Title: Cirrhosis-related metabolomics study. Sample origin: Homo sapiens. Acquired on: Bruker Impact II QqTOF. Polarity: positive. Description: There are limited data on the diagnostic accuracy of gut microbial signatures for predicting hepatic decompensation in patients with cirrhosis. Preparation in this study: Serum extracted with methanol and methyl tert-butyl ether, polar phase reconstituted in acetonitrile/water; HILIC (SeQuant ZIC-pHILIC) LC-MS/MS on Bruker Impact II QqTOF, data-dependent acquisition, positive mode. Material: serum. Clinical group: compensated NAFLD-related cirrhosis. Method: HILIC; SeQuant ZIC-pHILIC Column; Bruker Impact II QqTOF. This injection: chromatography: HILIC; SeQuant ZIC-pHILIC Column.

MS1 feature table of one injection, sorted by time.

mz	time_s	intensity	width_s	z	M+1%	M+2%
128.071	1504	6.1e2	21	-	-	-
132.102	1504	7.7e2	6	-	-	-
235.048	1504	4.1e2	4	-	-	-
73.064	1506	5.8e2	2	-	-	-
177.007	1506	6.4e2	2	-	-	-
217.038	1506	6.1e2	7	-	-	-
141.039	1507	6.0e2	2	-	-	-
163.018	1509	7.4e2	8	-	-	-
329.210	1509	4.6e2	7	-	-	-
140.069	1510	4.3e2	6	-	-	-
81.031	1511	8.9e2	13	-	-	-
86.097	1511	4.5e2	4	-	-	-
173.984	1512	5.4e2	5	-	-	-
329.210	1513	5.0e2	2	-	-	-
82.026	1513	9.6e2	18	-	-	-
175.027	1514	7.7e2	26	-	-	-
116.071	1514	4.4e2	3	-	-	-
201.097	1514	4.2e2	5	-	-	-
315.231	1516	1.1e3	48	-	-	-
177.007	1517	7.3e2	6	-	-	-
141.039	1517	6.0e2	10	-	-	-
126.055	1518	4.7e2	4	-	-	-
329.211	1518	4.9e2	3	-	-	-
132.102	1518	4.8e2	3	-	-	-
173.984	1519	5.6e2	14	-	-	-
217.038	1520	5.1e2	6	-	-	-
172.989	1520	5.4e2	5	-	-	-
158.995	1521	5.6e2	5	-	-	-
163.017	1522	6.3e2	14	-	-	-
177.006	1523	5.6e2	7	-	-	-
305.966	1524	8.4e2	50	-	-	-
141.040	1524	7.7e2	3	-	-	-
219.071	1525	4.4e2	7	-	-	-
132.101	1526	4.9e2	7	-	-	-
82.026	1528	7.8e2	22	-	-	-
329.210	1531	6.3e2	7	-	-	-
116.986	1531	6.4e2	2	-	-	-
73.065	1531	5.4e2	3	-	-	-
163.018	1533	1.0e3	9	-	-	-
201.097	1534	4.5e2	3	-	-	-
329.210	1535	5.2e2	2	-	-	-
173.985	1536	6.6e2	30	-	-	-
116.071	1537	5.0e2	3	-	-	-
158.996	1537	6.7e2	19	-	-	-
177.007	1537	5.3e2	1	-	-	-
73.065	1538	5.0e2	3	-	-	-
217.038	1538	6.8e2	19	-	-	-
128.070	1538	8.3e2	10	-	-	-
161.030	1538	3.9e2	2	-	-	-
132.102	1539	4.9e2	4	-	-	-
143.018	1539	3.6e2	6	-	-	-
163.018	1540	5.5e2	2	-	-	-
329.211	1542	5.6e2	8	-	-	-
161.030	1543	5.7e2	4	-	-	-
177.006	1545	5.3e2	4	-	-	-
219.071	1547	7.0e2	8	-	-	-
125.070	1548	6.2e2	9	-	-	-
161.065	1548	7.0e2	8	-	-	-
128.071	1548	7.3e2	37	-	-	-
329.210	1549	5.6e2	14	-	-	-
81.031	1549	7.4e2	3	-	-	-
217.039	1549	5.8e2	2	-	-	-
125.071	1550	6.6e2	5	-	-	-
163.018	1550	6.0e2	8	-	-	-
158.996	1552	5.8e2	4	-	-	-
82.026	1553	8.5e2	9	-	-	-
235.048	1553	4.6e2	4	-	-	-
132.101	1554	6.4e2	10	-	-	-
219.070	1554	7.1e2	6	-	-	-
163.019	1555	4.9e2	3	-	-	-
126.055	1556	4.9e2	4	-	-	-
179.039	1558	5.1e2	7	-	-	-
81.031	1558	9.1e2	29	-	-	-
305.967	1558	5.7e2	10	-	-	-
104.993	1560	8.5e2	46	-	-	-
219.070	1561	7.3e2	4	-	-	-
72.081	1562	5.4e2	6	-	-	-
163.018	1563	7.2e2	10	-	-	-
161.029	1563	5.7e2	9	-	-	-
217.039	1563	6.5e2	7	-	-	-
73.065	1564	4.5e2	4	-	-	-
146.081	1565	3.8e2	2	-	-	-
143.018	1566	5.1e2	5	-	-	-
172.989	1566	6.6e2	13	-	-	-
125.071	1566	6.0e2	11	-	-	-
173.984	1566	4.7e2	2	-	-	-
158.996	1566	7.4e2	2	-	-	-
161.065	1566	5.9e2	14	-	-	-
305.965	1569	5.6e2	7	-	-	-
217.037	1569	6.5e2	8	-	-	-
158.996	1570	6.5e2	8	-	-	-
161.030	1570	3.9e2	4	-	-	-
159.050	1571	1.4e3	9	-	-	-
177.007	1571	4.1e2	5	-	-	-
125.071	1575	6.9e2	37	-	-	-
305.968	1575	5.0e2	4	-	-	-
119.019	1575	4.3e2	5	-	-	-
73.065	1576	7.5e2	5	-	-	-
172.989	1576	5.5e2	7	-	-	-
132.102	1577	5.7e2	9	-	-	-
163.018	1578	6.7e2	13	-	-	-
177.007	1579	5.4e2	5	-	-	-
217.038	1580	4.9e2	3	-	-	-
158.996	1580	7.3e2	6	-	-	-
329.210	1581	6.4e2	9	-	-	-
173.984	1583	7.5e2	13	-	-	-
116.071	1583	4.6e2	3	-	-	-
315.232	1584	1.0e3	32	-	-	-
179.040	1584	5.9e2	3	-	-	-
177.060	1584	5.0e2	3	-	-	-
221.086	1585	1.6e3	7	-	-	-
73.065	1585	6.7e2	3	-	-	-
329.210	1587	6.1e2	8	-	-	-
201.096	1589	7.9e2	27	-	-	-
82.026	1589	8.5e2	25	-	-	-
177.006	1589	5.8e2	3	-	-	-
157.017	1590	8.2e2	9	-	-	-
305.967	1591	6.5e2	4	-	-	-
101.009	1591	6.4e2	3	-	-	-
162.034	1591	4.9e2	2	-	-	-
315.231	1592	1.2e3	20	-	-	-
158.996	1593	5.6e2	13	-	-	-
163.017	1593	6.1e2	3	-	-	-
172.989	1594	5.7e2	8	-	-	-
175.027	1595	6.6e2	5	-	-	-
177.061	1596	5.8e2	4	-	-	-
82.026	1596	5.7e2	10	-	-	-
219.071	1597	8.9e2	12	-	-	-
143.019	1597	7.5e2	9	-	-	-
179.039	1598	5.2e2	6	-	-	-
329.211	1598	5.1e2	9	-	-	-
161.065	1600	6.2e2	10	-	-	-
141.039	1601	1.1e3	39	-	-	-
158.997	1603	5.1e2	2	-	-	-
201.060	1604	1.0e3	96	-	-	-
175.027	1604	7.3e2	4	-	-	-
163.018	1604	6.7e2	14	-	-	-
305.967	1604	4.8e2	2	-	-	-
143.054	1605	1.5e3	33	-	-	-
173.985	1605	7.5e2	13	-	-	-
98.995	1605	4.3e2	5	-	-	-
161.029	1606	7.1e2	27	-	-	-
143.018	1606	6.6e2	2	-	-	-
177.060	1607	5.5e2	5	-	-	-
81.031	1609	9.6e2	42	-	-	-
217.038	1609	6.0e2	16	-	-	-
128.071	1610	5.8e2	11	-	-	-
177.007	1610	5.5e2	5	-	-	-
201.097	1610	5.7e2	10	-	-	-
219.070	1611	8.7e2	4	-	-	-
82.026	1611	8.3e2	8	-	-	-
119.019	1613	6.3e2	4	-	-	-
163.018	1613	5.9e2	6	-	-	-
219.072	1613	7.1e2	6	-	-	-
161.066	1613	7.3e2	8	-	-	-
305.966	1613	5.5e2	4	-	-	-
132.102	1615	5.9e2	4	-	-	-
172.989	1616	4.4e2	3	-	-	-
143.018	1617	5.9e2	10	-	-	-
173.985	1619	7.7e2	20	-	-	-
177.061	1619	6.1e2	2	-	-	-
177.006	1619	5.4e2	2	-	-	-
98.995	1619	4.8e2	2	-	-	-
217.038	1620	6.9e2	9	-	-	-
126.055	1620	6.0e2	6	-	-	-
203.076	1621	1.3e3	64	-	-	-
82.026	1624	6.2e2	12	-	-	-
175.027	1626	7.5e2	24	-	-	-
158.996	1626	8.1e2	11	-	-	-
161.030	1626	7.1e2	10	-	-	-
125.071	1626	5.6e2	2	-	-	-
329.211	1627	6.8e2	8	-	-	-
219.071	1628	8.1e2	28	-	-	-
315.232	1628	1.0e3	23	-	-	-
73.064	1628	5.0e2	2	-	-	-
128.071	1629	6.1e2	17	-	-	-
82.026	1629	7.1e2	23	-	-	-
219.069	1630	5.9e2	3	-	-	-
305.967	1630	4.5e2	8	-	-	-
101.009	1631	5.4e2	3	-	-	-
163.017	1632	6.2e2	10	-	-	-
175.027	1634	7.2e2	6	-	-	-
201.095	1634	5.9e2	4	-	-	-
161.066	1634	6.0e2	16	-	-	-
172.989	1637	5.8e2	15	-	-	-
101.008	1637	5.7e2	5	-	-	-
205.070	1637	4.6e2	3	-	-	-
161.030	1638	5.8e2	9	-	-	-
201.097	1640	6.9e2	10	-	-	-
73.065	1640	4.7e2	6	-	-	-
104.992	1641	5.9e2	9	-	-	-
175.027	1642	6.1e2	6	-	-	-
311.200	1642	5.9e2	7	-	-	-
219.073	1643	6.0e2	5	-	-	-
200.164	1643	6.1e2	3	-	-	-
173.985	1647	5.8e2	15	-	-	-
680.481	1648	1.6e3	53	-	-	-
663.454	1648	6.6e2	13	-	-	-
125.071	1648	5.8e2	23	-	-	-
131.118	1648	5.2e2	5	-	-	-
